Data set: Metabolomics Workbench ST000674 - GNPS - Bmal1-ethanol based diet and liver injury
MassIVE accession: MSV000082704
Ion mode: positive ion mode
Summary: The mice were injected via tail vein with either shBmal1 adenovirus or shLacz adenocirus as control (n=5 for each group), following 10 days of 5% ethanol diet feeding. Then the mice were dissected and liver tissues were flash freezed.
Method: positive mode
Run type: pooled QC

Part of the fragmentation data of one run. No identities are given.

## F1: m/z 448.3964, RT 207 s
high:
431.3327, 431.2901, 430.3849, 413.3223
mid:
390.2305, 387.2133, 88.1142

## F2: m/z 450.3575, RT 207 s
high:
59.0642
mid:
433.3341, 349.2307, 88.1096, 60.0665
low:
433.2915, 432.3665, 415.3194, 184.1000, 153.0950, 149.0306, 113.0657, 60.0839, 60.0585

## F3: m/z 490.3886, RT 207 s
high:
490.3856, 100.1139
mid:
455.3382
low:
473.1413, 429.1208, 391.2830, 149.0198, 88.1133, 83.0898

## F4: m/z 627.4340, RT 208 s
high:
627.4367
mid:
616.1685
low:
609.1568, 569.3888, 567.1586, 557.1528, 554.1353, 529.3798, 523.3165, 507.2209, 439.3275, 59.0770, 59.0732, 59.0622

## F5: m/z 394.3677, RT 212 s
high:
394.3674, 335.2910
mid:
377.3363, 377.3171, 151.0269, 149.0256
low:
195.1276, 167.0270, 166.0625, 163.1011, 152.0324, 151.0386, 150.0260, 88.1115

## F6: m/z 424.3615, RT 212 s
high:
407.3427, 239.1508
mid:
133.0854
low:
239.1710, 195.1214, 184.0674, 177.1119, 89.0612, 74.0957

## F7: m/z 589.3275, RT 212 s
high:
589.3309
mid:
59.0627
low:
529.2207

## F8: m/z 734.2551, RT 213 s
high:
616.1755
mid:
674.2261, 638.1557
low:
734.2471, 617.1879, 594.1661, 521.1379

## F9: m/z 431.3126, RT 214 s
high:
431.3148
low:
396.3065

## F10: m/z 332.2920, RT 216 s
high:
332.2942
mid:
149.0633
low:
315.2775, 315.2624, 315.1597, 297.2726, 297.0937, 279.1953, 271.9811, 257.2449, 250.1583, 150.0283, 92.0593, 88.1183

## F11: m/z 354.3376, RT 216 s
high:
354.3387
mid:
88.1142, 59.0592
low:
312.2885, 103.0770

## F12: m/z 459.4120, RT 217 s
high:
424.2984, 403.2370, 165.1000, 88.1156, 59.0688
mid:
399.3043, 59.0820

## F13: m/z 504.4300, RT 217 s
high:
446.3784, 428.3670
mid:
469.3499
low:
461.2633, 353.2095, 323.2326, 205.1280, 165.0913, 165.0828, 164.0792, 149.0221, 133.0593, 114.0886, 59.0627

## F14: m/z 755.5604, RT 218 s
high:
738.5516, 498.2889, 480.2729, 397.2897
mid:
737.3955, 695.5377, 695.4363, 596.4597, 480.2894, 462.2648, 413.2623, 365.1318, 184.0790, 102.1249

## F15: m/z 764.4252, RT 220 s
high:
764.4237, 617.1788
mid:
616.1765
low:
704.2811, 579.5394, 546.2634

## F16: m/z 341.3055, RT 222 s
high:
341.3024
mid:
165.0685
low:
247.2363, 229.0419, 228.0966, 215.0238, 167.0879, 158.9975, 135.1118, 97.1017, 95.0844, 91.0509, 85.1036, 59.0628

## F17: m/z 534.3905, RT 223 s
high:
534.3861
mid:
447.3805, 439.1191, 397.0559, 397.0376, 88.1150
low:
397.0721, 195.1025, 88.0776

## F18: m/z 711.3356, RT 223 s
high:
651.1362, 615.1783, 556.1646, 542.1483
mid:
693.4523, 675.1268, 651.1773, 650.0865, 616.1557, 615.1415, 555.1392, 498.1482, 414.2700
low:
616.1787

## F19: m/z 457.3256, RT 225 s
high:
457.3291
mid:
401.2234, 397.2856, 285.1667
low:
397.1559, 345.1593, 323.2236

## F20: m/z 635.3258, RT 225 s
high:
635.3321, 618.1735
mid:
617.1703, 616.1835, 579.2635, 573.1974, 558.1665, 523.2030
low:
618.2094, 617.1438, 500.1600, 467.1393, 223.0550, 219.1692

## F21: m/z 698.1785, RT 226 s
high:
698.1801, 638.1536
mid:
594.1648, 521.1354
low:
656.1694

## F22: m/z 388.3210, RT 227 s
high:
388.3174, 371.3117
mid:
371.2326, 371.2173, 259.1938, 147.0668, 129.0572
low:
287.1090, 241.1726, 123.0878, 111.0461, 101.0594, 88.1117, 55.0560

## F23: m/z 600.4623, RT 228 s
high:
600.4590
mid:
583.4096, 583.3926, 415.2583
low:
583.4323, 415.2409, 303.2719, 177.1142, 135.0818, 133.0877, 119.0872, 117.0886, 89.0609, 88.1077

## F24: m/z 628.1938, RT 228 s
high:
628.1926, 371.1007, 355.0693
mid:
445.1183, 429.0879, 341.0166, 281.0509, 266.9987, 223.0629
low:
611.1751, 593.1550, 297.0830, 241.0722, 207.0322

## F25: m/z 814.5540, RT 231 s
high:
814.5529
mid:
796.5398, 184.0727
low:
796.4670, 796.3351, 778.5233, 760.4725, 751.3215, 673.4993, 655.4894, 637.4918, 413.2533, 339.2988, 313.2702

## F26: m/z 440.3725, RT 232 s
high:
440.3659, 423.3471, 379.3571, 363.3221
mid:
422.3393, 405.3384, 395.3540, 387.3279
low:
423.3038, 405.3774, 351.3026, 327.2916, 307.2993, 88.1152

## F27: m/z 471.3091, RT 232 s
high:
471.3035, 413.2663
low:
413.2444, 85.0400, 59.0706

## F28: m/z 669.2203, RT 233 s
high:
669.2244
mid:
616.1772, 59.0629
low:
652.1328, 639.1539, 633.1822, 616.1513

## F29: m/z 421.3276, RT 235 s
high:
421.3305
mid:
326.0304, 314.0028, 257.0034
low:
361.2209, 338.1458, 326.0559, 325.0475, 313.0004, 301.0019, 282.0068, 240.9841, 198.9692, 102.1262

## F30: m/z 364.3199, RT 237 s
high:
364.3226, 281.1635
low:
125.1333, 102.1291

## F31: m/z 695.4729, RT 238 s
high:
695.4702, 580.5358, 219.1745
mid:
678.4435, 635.1754, 460.3035, 242.1129
low:
635.3899, 634.1702, 622.3648, 224.0975, 203.1428

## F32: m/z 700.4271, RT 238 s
high:
700.4265
mid:
640.1641
low:
640.1169, 639.1417, 617.1838, 616.1761, 596.1661, 559.4547, 559.4238, 523.1476, 482.2668, 482.2466, 264.0960

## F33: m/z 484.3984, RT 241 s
high:
425.1138, 425.0904, 407.3505
mid:
469.1071, 424.3585, 271.2440, 95.0538

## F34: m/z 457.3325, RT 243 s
high:
457.3333
mid:
440.3413, 397.3014, 397.2862, 375.2761
low:
285.1660, 59.0609

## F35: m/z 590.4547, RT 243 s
high:
527.3899, 415.3351
mid:
590.4551, 545.3991, 338.3045
low:
530.1413, 530.1175, 296.2947, 267.2714, 261.1299, 149.0751

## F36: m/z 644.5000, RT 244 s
high:
644.4922, 415.3347
mid:
545.4004, 527.3866, 459.2774
low:
627.4656, 627.4033, 626.4720, 584.3544, 371.2540, 338.3024, 299.0730, 133.0852, 89.0617

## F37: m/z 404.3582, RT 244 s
high:
404.3562
mid:
386.3400, 322.3453
low:
387.3311, 387.2713, 387.1963, 369.3405, 369.3237, 338.3357, 237.2147, 149.1339, 135.1143, 105.0646, 57.0860

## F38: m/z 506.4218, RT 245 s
high:
506.4153
mid:
488.4159, 165.0933
low:
488.3820, 433.1487, 403.3579, 203.1058, 151.0742, 88.1148

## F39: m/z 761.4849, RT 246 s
high:
761.4825, 219.1730
mid:
744.4428, 614.1735
low:
744.4778, 701.2641, 688.3943, 633.1644, 632.1837, 618.1754, 336.2516, 312.2715, 184.0759, 179.1071

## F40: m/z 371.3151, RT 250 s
high:
129.0549, 111.0448
mid:
312.2977, 311.0568, 259.1934, 241.1798, 147.0661, 101.0609, 83.0522, 59.0623
low:
354.3529, 213.1207, 201.1612, 71.0836

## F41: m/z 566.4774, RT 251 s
high:
369.3531
mid:
566.4840
low:
548.3859, 548.3660, 506.3017, 259.2450, 241.1956, 217.1992, 189.1620, 161.1324, 135.1176, 88.1150

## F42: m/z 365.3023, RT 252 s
high:
365.3054
low:
305.2362, 155.0807, 127.0921

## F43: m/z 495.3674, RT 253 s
high:
495.3689, 413.2697
mid:
449.3686, 435.2353, 418.3487, 407.3726, 391.2554, 135.0801
low:
477.3539, 460.3935, 415.3708, 389.3475, 301.1382, 136.0807

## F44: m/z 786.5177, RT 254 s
high:
786.5162
mid:
337.2711, 335.2567, 184.0719
low:
769.5167, 769.4894, 768.5685, 768.5474, 768.5192, 751.4977, 597.4896, 396.3796, 311.2592, 59.0633

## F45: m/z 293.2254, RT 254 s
high:
293.2267
mid:
233.0763
low:
195.1186, 191.1067, 105.0712, 102.1291, 98.9808, 98.9731

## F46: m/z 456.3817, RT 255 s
high:
456.3801, 439.3386, 100.1122
mid:
414.2633, 407.3552, 344.9423, 302.8802
low:
421.3308, 415.2642, 396.2926, 391.0181, 330.9237, 316.9000, 88.1135

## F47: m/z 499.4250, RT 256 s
high:
464.1040, 439.3060, 373.9820, 373.9625, 59.0630
mid:
377.2831, 377.2660, 101.1075, 101.0692, 100.1087

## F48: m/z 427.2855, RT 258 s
high:
427.2795
low:
409.3597, 382.3778, 382.3593, 344.9891, 101.1112, 100.1205

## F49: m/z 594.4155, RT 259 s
high:
577.3895
mid:
119.0848
low:
577.4534, 499.0960, 487.0594, 457.2912, 457.0475, 457.0073, 443.3122, 441.2988, 428.9867, 184.0686

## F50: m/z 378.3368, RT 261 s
high:
378.3358
mid:
318.0189, 317.0192, 311.0402, 279.0962, 268.9844, 257.9716, 256.9606, 196.9455
low:
282.9992

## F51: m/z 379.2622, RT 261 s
high:
379.2609
mid:
214.9509
low:
319.0025, 280.0910, 258.9560, 256.9585

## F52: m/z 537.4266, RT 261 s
high:
537.4326
mid:
59.0637
low:
187.1315

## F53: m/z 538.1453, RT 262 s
high:
521.1165, 281.0504, 223.0645, 207.0340
mid:
299.0602, 297.0826, 265.0222
low:
503.1348, 503.0889, 415.0323, 397.3902, 397.3705, 326.9710, 142.0238

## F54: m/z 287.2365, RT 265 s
high:
287.2341
mid:
270.2437, 269.2286, 252.2112, 245.1468, 243.2071, 227.1841, 227.1458, 203.1878, 203.1433, 55.0590
low:
270.1764, 252.2017, 214.1466

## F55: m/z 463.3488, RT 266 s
high:
463.3441
mid:
446.1093, 445.3816, 445.3567, 428.2495
low:
428.3767, 428.2803, 427.3694, 427.2542, 403.3742, 313.2561, 248.0581, 247.0599, 177.0955

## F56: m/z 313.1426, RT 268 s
high:
149.0242, 91.0563
mid:
313.1400, 205.0880

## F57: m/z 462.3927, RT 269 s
high:
427.2511
mid:
462.3928, 444.3845
low:
445.2715, 427.3453, 409.3857, 341.0186, 329.1343, 261.0786, 247.0644, 179.0000, 164.9842, 151.0751

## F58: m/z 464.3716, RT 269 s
high:
429.2461
mid:
74.0979
low:
429.3527, 428.2596, 427.2476, 331.1514, 279.2100, 249.0814, 249.0561, 181.0092, 178.9991, 149.0155

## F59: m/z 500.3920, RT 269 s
high:
465.2863, 379.3625, 374.9798
mid:
449.3474, 405.3480, 389.3347, 381.3457, 380.2784, 363.3513, 363.3288, 346.9358, 196.9714, 109.1046, 102.1293

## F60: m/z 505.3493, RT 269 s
high:
505.3546, 445.3224
mid:
463.3345, 447.3118, 427.2438, 403.3187, 219.0999
low:
445.3452, 168.1099, 137.0150
